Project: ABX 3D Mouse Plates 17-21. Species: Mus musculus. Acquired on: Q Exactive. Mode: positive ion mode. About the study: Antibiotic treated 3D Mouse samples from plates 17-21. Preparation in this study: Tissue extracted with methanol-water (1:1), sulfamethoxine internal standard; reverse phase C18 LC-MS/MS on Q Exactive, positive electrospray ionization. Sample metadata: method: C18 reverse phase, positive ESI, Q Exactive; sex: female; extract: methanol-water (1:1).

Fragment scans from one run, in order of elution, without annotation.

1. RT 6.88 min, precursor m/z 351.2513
#m/z	int
351.250	100.0
81.070	1.6
209.115	1.2
184.073	1.2
148.954	1.1
58.056	1.1
225.187	1.1
212.955	1.0
69.070	1.0

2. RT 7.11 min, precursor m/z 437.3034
#m/z	int
437.303	100.0
184.074	15.1
427.901	7.6
102.000	6.9
303.728	6.6

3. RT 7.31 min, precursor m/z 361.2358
#m/z	int
361.235	100.0
81.070	16.1
109.101	9.1
151.833	8.1
181.873	7.0
107.086	6.6

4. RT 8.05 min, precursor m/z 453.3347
#m/z	int
453.334	100.0
115.039	10.9
86.097	7.4
247.138	6.7
305.354	6.4
418.951	6.1
95.085	5.9
298.946	5.6

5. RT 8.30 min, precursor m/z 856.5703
#m/z	int
184.073	100.0
86.096	14.2
125.000	10.1

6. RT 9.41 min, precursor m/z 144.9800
#m/z	int
121.966	100.0
62.929	20.9
103.956	12.9
144.982	4.2

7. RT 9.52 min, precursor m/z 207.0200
#m/z	int
115.964	100.0
133.975	24.9
184.001	10.1
165.991	6.0
116.972	4.7

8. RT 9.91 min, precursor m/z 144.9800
#m/z	int
121.966	100.0
62.929	17.8
103.956	10.9
144.982	4.2

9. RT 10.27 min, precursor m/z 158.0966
#m/z	int
158.096	100.0
90.977	19.0
117.960	5.8
55.927	4.7
94.944	4.2

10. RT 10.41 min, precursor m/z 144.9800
#m/z	int
121.966	100.0
62.929	20.7
103.956	13.4
144.982	5.0

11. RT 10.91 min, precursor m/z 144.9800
#m/z	int
121.966	100.0
62.929	20.6
103.956	12.1
144.982	4.2

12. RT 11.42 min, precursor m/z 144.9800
#m/z	int
121.966	100.0
62.929	21.0
103.956	11.8

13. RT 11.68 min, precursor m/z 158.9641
#m/z	int
90.977	100.0
117.959	17.8
